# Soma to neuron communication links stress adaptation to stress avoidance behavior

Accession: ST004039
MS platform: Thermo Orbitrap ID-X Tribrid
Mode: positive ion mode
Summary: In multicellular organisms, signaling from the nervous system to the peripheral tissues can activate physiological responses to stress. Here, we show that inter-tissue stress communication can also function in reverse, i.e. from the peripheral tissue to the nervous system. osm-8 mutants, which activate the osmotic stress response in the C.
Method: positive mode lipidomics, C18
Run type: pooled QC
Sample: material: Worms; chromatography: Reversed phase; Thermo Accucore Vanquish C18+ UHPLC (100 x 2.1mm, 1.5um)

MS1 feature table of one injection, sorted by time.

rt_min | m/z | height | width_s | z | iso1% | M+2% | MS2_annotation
14.36 | 775.6040 | 5.6e6 | 12 | - | - | - |
14.36 | 1299.1624 | 2.5e6 | 8 | 1 | 88 | 39 |
14.36 | 802.6225 | 2.2e6 | 24 | - | - | - |
14.36 | 684.6135 | 1.9e6 | 8 | 1 | 50 | - |
14.39 | 686.6290 | 2.1e7 | 8 | 1 | 45 | 11 | C41H84NO6+
14.39 | 699.6243 | 4.7e6 | 9 | 1 | 48 | 11 |
14.39 | 663.5533 | 3.7e6 | 8 | 1 | 45 | 10 |
14.39 | 836.6159 | 3.0e6 | 9 | 1 | 56 | - |
14.39 | 728.6761 | 2.9e6 | 8 | 1 | 47 | 15 | C44H90NO6+
14.39 | 469.4978 | 1.8e6 | 8 | 1 | 35 | - | C31H65O2+
14.41 | 658.5404 | 9.1e6 | 9 | 1 | 48 | 11 | DG 38:6, C41H68O5 [M+NH4]+
14.41 | 782.5691 | 2.0e6 | 9 | 1 | 53 | 13 |
14.44 | 838.6317 | 2.1e6 | 9 | 1 | 54 | 16 |
14.46 | 726.5431 | 2.3e6 | 8 | 1 | 47 | - | C41H77NO7P+
14.49 | 812.6160 | 6.2e6 | 11 | 1 | 53 | 15 | C46H87NO8P+
14.54 | 744.5536 | 1.6e7 | 9 | 1 | 46 | 12 |
14.56 | 706.5381 | 2.8e6 | 9 | 1 | 43 | 11 | PE 33:0, C38H76NO8P [M+H]+
14.61 | 732.5537 | 1.8e7 | 9 | 1 | 45 | 11 | PE 35:1, C40H78NO8P [M+H]+
14.61 | 807.6582 | 7.4e6 | 9 | 1 | 51 | 14 | C44H92N2O8P+
14.64 | 762.6005 | 3.9e6 | 9 | 1 | 45 | 14 | C42H84NO8P [M+H]+
14.72 | 752.5585 | 5.2e6 | 9 | 1 | 52 | 14 |
14.74 | 800.6157 | 1.4e8 | 11 | 1 | 50 | 13 | C45H86NO8P [M+H]+
14.77 | 774.6003 | 1.3e7 | 12 | 1 | 49 | 13 |
14.79 | 822.5977 | 4.5e6 | 12 | 1 | 50 | 12 | C45H86NNaO8P+
14.79 | 858.6689 | 3.8e6 | 12 | 1 | 54 | 18 |
14.87 | 658.5980 | 2.2e6 | 8 | 1 | 43 | 11 |
14.89 | 716.5588 | 2.9e6 | 11 | 1 | 49 | 11 | C40H79NO7P+
14.89 | 764.5576 | 2.1e6 | 8 | 1 | 49 | 17 |
14.94 | 672.5773 | 3.4e7 | 8 | 1 | 44 | 10 | C39H78NO7+
14.94 | 700.6083 | 2.1e7 | 8 | 1 | 44 | 11 |
14.94 | 732.5535 | 9.4e6 | 11 | 1 | 44 | 11 | PE 35:1, C40H78NO8P [M+H]+
14.94 | 713.6036 | 6.5e6 | 8 | 1 | 46 | 11 |
14.94 | 677.5324 | 4.0e6 | 8 | 1 | 44 | 11 | C39H74NaO7+
14.94 | 742.6555 | 3.9e6 | 8 | 1 | 51 | 13 |
14.94 | 794.5691 | 3.0e6 | 8 | 1 | 50 | - | PE 40:5, C45H80NO8P [M+H]+
14.94 | 655.5510 | 2.1e6 | 8 | 1 | 42 | 12 | C39H75O7+
14.94 | 483.4772 | 2.0e6 | 8 | 1 | 40 | - | C31H63O3+
14.99 | 728.5587 | 5.0e6 | 8 | 1 | 47 | 11 | C41H78NO7P [M+H]+
14.99 | 762.6004 | 2.1e6 | 9 | 1 | 43 | 13 | C42H84NO8P [M+H]+
15.05 | 770.5691 | 5.6e6 | 8 | 1 | 49 | 12 | C43H81NO8P+
